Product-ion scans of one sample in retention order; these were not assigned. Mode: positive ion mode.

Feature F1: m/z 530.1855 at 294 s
(67.8804 3%)
(86.0982 3%)
(118.0674 11%)
(132.0463 5%)
(132.0829 4%)
(144.0826 9%)
(146.0623 63%)
(159.0937 7%)
(170.0629 3%)
(188.0735 100%)
(205.1003 96%)
(530.1858 4%)

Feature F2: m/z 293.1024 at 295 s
(56.0512 5%)
(60.0462 5%)
(74.0619 11%)
(84.0464 4%)
(86.0620 16%)
(88.0412 10%)
(102.0570 6%)
(104.0728 2%)
(114.0570 13%)
(132.0677 75%)
(136.0780 6%)
(160.0630 100%)
(182.0844 4%)
(247.0946 2%)
(247.1125 2%)
(293.1012 48%)

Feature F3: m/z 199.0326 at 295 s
(55.9361 4%)
(74.0983 26%)
(78.9989 8%)
(97.0096 25%)
(97.0780 3%)
(98.0622 4%)
(100.0777 9%)
(106.9941 36%)
(125.0047 100%)
(128.9529 6%)
(135.9474 2%)
(140.0728 3%)
(140.1093 21%)
(146.9638 6%)
(148.0209 4%)
(153.1412 14%)
(153.9584 2%)
(157.1361 7%)
(158.0054 36%)
(158.9636 2%)
(176.0162 36%)
(176.9746 2%)

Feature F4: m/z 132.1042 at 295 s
(69.0717 5%)
(86.0984 100%)
(90.0569 3%)
(104.0517 9%)
(115.0564 2%)
(117.0595 9%)
(132.1041 3%)

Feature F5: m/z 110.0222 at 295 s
(78.0006 7%)
(87.0060 100%)
(88.0062 4%)
(96.0113 14%)

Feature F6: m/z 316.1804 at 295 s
(57.0353 2%)
(60.0826 13%)
(81.0718 9%)
(85.0304 74%)
(109.0669 20%)
(127.0775 3%)
(137.0619 36%)
(144.1042 5%)
(155.0724 3%)
(173.0836 2%)
(211.0998 8%)
(239.0955 2%)
(257.1057 5%)
(316.1803 100%)

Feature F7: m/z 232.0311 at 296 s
(60.0825 6%)
(85.0304 55%)
(110.0621 34%)
(138.0571 6%)
(152.0730 100%)
(173.0836 8%)
(232.0311 21%)

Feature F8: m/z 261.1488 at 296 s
(84.0463 52%)
(86.0620 3%)
(86.0984 100%)
(130.0520 13%)
(132.1041 72%)
(142.0521 4%)
(161.0415 14%)
(179.0526 8%)
(197.1321 4%)
(198.1155 15%)
(233.1002 4%)
(243.1373 3%)
(244.1216 16%)
(261.1487 40%)

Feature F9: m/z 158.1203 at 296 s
(56.0512 6%)
(67.0561 2%)
(69.0717 13%)
(70.0670 3%)
(74.0255 6%)
(95.0875 22%)
(97.0096 3%)
(106.9940 2%)
(112.1142 100%)
(125.0046 7%)
(158.1200 13%)

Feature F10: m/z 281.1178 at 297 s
(70.0306 25%)
(74.0256 14%)
(103.0562 4%)
(107.0512 3%)
(120.0830 100%)
(130.0521 2%)
(130.0674 2%)
(131.0515 3%)
(148.0274 5%)
(166.0890 32%)
(189.1051 3%)
(235.1115 38%)
(263.1066 2%)
(281.1179 38%)

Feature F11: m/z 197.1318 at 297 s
(70.0670 100%)
(82.0670 45%)
(84.0828 17%)
(116.0727 53%)
(121.0305 3%)
(122.0338 8%)
(130.0882 7%)
(134.0986 60%)
(162.0939 4%)
(179.1207 3%)
(197.1316 47%)

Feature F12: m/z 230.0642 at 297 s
(55.0560 13%)
(78.9989 6%)
(97.0097 29%)
(106.9941 9%)
(125.0047 23%)
(125.1095 7%)
(126.0935 23%)
(130.0103 5%)
(143.1204 3%)
(145.0466 3%)
(148.0208 12%)
(151.0573 6%)
(161.0414 31%)
(171.0256 8%)
(179.0523 64%)
(185.1314 25%)
(189.0368 100%)
(207.0477 63%)
(212.0531 5%)
(212.0957 4%)
(225.0584 19%)
(230.0646 6%)

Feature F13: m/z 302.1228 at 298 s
(60.0825 8%)
(70.0669 4%)
(81.0717 5%)
(85.0303 59%)
(95.0876 28%)
(97.0095 8%)
(112.1014 14%)
(113.0980 4%)
(123.0825 8%)
(141.0930 5%)
(151.0568 19%)
(161.0414 100%)
(179.0523 53%)
(189.0357 5%)
(197.0633 10%)
(225.0741 8%)
(233.0992 16%)
(243.0840 8%)
(243.1265 5%)
(261.0953 73%)
(279.1054 29%)
(284.1327 9%)

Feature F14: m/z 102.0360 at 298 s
(56.0512 7%)
(56.9665 31%)
(57.0352 12%)
(57.0715 2%)
(60.0461 13%)
(61.0414 3%)
(74.0619 7%)
(79.0198 15%)
(84.0463 9%)
(85.0303 100%)
(87.0698 9%)
(88.0251 12%)
(97.0095 3%)

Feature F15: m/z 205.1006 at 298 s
(118.0672 17%)
(132.0830 8%)
(143.0755 2%)
(144.0831 15%)
(146.0623 69%)
(159.0943 9%)
(170.0624 5%)
(188.0735 100%)
(205.1004 2%)

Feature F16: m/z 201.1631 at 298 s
(55.9360 3%)
(57.0351 6%)
(60.0463 2%)
(69.0717 6%)
(72.0462 10%)
(72.0827 5%)
(86.0619 4%)
(86.0984 90%)
(128.1091 72%)
(142.1249 24%)
(145.1358 100%)
(159.1516 29%)
(161.0417 2%)
(183.1522 4%)
(201.1628 54%)

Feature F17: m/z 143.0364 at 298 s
(60.9881 1%)
(69.0354 3%)
(72.0823 1%)
(78.9989 1%)
(83.0510 1%)
(97.0095 3%)
(97.0303 1%)
(97.0671 1%)
(111.0460 1%)
(120.0258 13%)
(125.0259 1%)
(125.0619 1%)
(126.0935 1%)
(138.0364 1%)
(143.0362 100%)

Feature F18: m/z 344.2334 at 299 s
(70.0671 11%)
(85.0304 3%)
(86.0983 8%)
(87.0459 3%)
(89.0617 76%)
(112.1014 4%)
(116.0727 25%)
(133.0882 36%)
(140.0186 6%)
(152.0730 6%)
(166.0348 8%)
(177.1150 8%)
(182.0296 3%)
(201.1265 6%)
(208.0457 12%)
(221.1419 3%)
(225.0728 3%)
(239.1523 2%)
(300.0274 3%)
(313.0896 18%)
(327.2065 100%)
(344.2320 7%)

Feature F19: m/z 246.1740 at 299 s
(57.0717 4%)
(60.0826 8%)
(85.0304 100%)
(187.0995 15%)
(246.1738 48%)

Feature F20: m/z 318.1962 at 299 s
(55.0560 4%)
(57.0352 1%)
(60.0825 12%)
(69.0717 3%)
(83.0875 15%)
(85.0304 61%)
(93.0721 3%)
(95.0876 1%)
(111.0825 9%)
(121.0667 2%)
(129.0929 2%)
(139.0776 6%)
(144.1041 4%)
(157.0885 17%)
(175.0992 23%)
(241.1118 2%)
(259.1215 7%)
(318.1960 100%)

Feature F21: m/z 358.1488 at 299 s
(87.0460 2%)
(89.0618 6%)
(103.0411 8%)
(108.0463 3%)
(130.0527 5%)
(140.0186 29%)
(149.0078 3%)
(162.0245 3%)
(166.0348 36%)
(182.0296 14%)
(184.0448 3%)
(194.0303 3%)
(208.0459 64%)
(225.0728 10%)
(253.0678 3%)
(254.0522 2%)
(271.0791 10%)
(295.0798 7%)
(313.0901 100%)
(341.1862 11%)

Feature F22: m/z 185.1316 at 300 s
(84.9616 3%)
(98.0621 13%)
(100.0778 7%)
(116.9741 2%)
(125.1095 23%)
(126.0936 100%)
(135.0573 3%)
(143.1202 14%)
(185.1314 24%)

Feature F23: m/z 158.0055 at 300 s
(55.0560 12%)
(69.0717 4%)
(78.9989 12%)
(83.0511 26%)
(95.0876 6%)
(97.0097 40%)
(98.0621 5%)
(106.9940 29%)
(112.0778 4%)
(112.1142 27%)
(125.0047 100%)
(130.0673 2%)
(140.1093 8%)
(148.0208 4%)

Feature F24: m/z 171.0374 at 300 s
(55.0559 10%)
(69.0717 8%)
(72.0462 51%)
(78.9990 17%)
(79.0563 7%)
(83.0874 15%)
(86.0984 29%)
(87.0572 8%)
(89.0729 55%)
(97.0097 88%)
(97.0669 8%)
(98.0983 10%)
(107.0512 6%)
(107.0875 5%)
(114.0935 21%)
(120.0258 38%)
(126.0935 28%)
(130.0100 31%)
(135.0460 6%)
(143.1204 8%)
(148.0208 100%)
(148.9794 12%)

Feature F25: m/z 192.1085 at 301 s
(57.0716 9%)
(61.0124 15%)
(69.0717 54%)
(73.0667 10%)
(85.0667 2%)
(87.0282 3%)
(90.0391 3%)
(97.0668 15%)
(108.0497 11%)
(115.0774 27%)
(128.0216 4%)
(128.1092 100%)
(146.0625 4%)
(146.0985 3%)
(175.0815 55%)
(192.1061 5%)

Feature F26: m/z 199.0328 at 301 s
(55.9361 3%)
(70.0670 2%)
(74.0983 23%)
(78.9989 7%)
(97.0096 22%)
(100.0777 7%)
(106.9940 34%)
(125.0047 100%)
(128.9528 4%)
(146.9636 4%)
(148.0207 5%)
(158.0053 39%)
(158.9638 2%)
(176.0162 36%)

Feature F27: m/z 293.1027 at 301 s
(56.0512 6%)
(60.0462 5%)
(74.0619 12%)
(86.0620 18%)
(88.0412 10%)
(102.0569 8%)
(104.0727 2%)
(114.0571 16%)
(132.0677 73%)
(160.0630 100%)
(247.0955 3%)
(293.1020 42%)

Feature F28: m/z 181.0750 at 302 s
(78.0355 2%)
(96.0465 36%)
(124.0416 50%)
(124.0528 29%)
(135.0575 100%)
(142.0635 8%)
(163.0527 6%)
(181.0757 83%)

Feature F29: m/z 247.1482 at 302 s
(60.0826 64%)
(85.0304 5%)
(86.0339 2%)
(118.0673 12%)
(144.0830 10%)
(146.0624 54%)
(170.0631 4%)
(188.0736 100%)
(247.1479 11%)

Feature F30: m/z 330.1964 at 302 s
(57.0352 2%)
(60.0826 14%)
(67.0560 2%)
(79.0561 3%)
(81.0719 5%)
(85.0304 60%)
(95.0876 11%)
(105.0720 7%)
(106.0520 2%)
(109.0671 2%)
(123.0826 33%)
(133.0671 2%)
(144.1041 4%)
(151.0778 25%)
(169.0883 4%)
(253.1108 3%)
(330.1962 100%)

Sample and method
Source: Homo sapiens
Study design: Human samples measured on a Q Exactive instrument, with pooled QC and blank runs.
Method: Q Exactive
Study: data grenoble-08-06-2020-blabla
Accession: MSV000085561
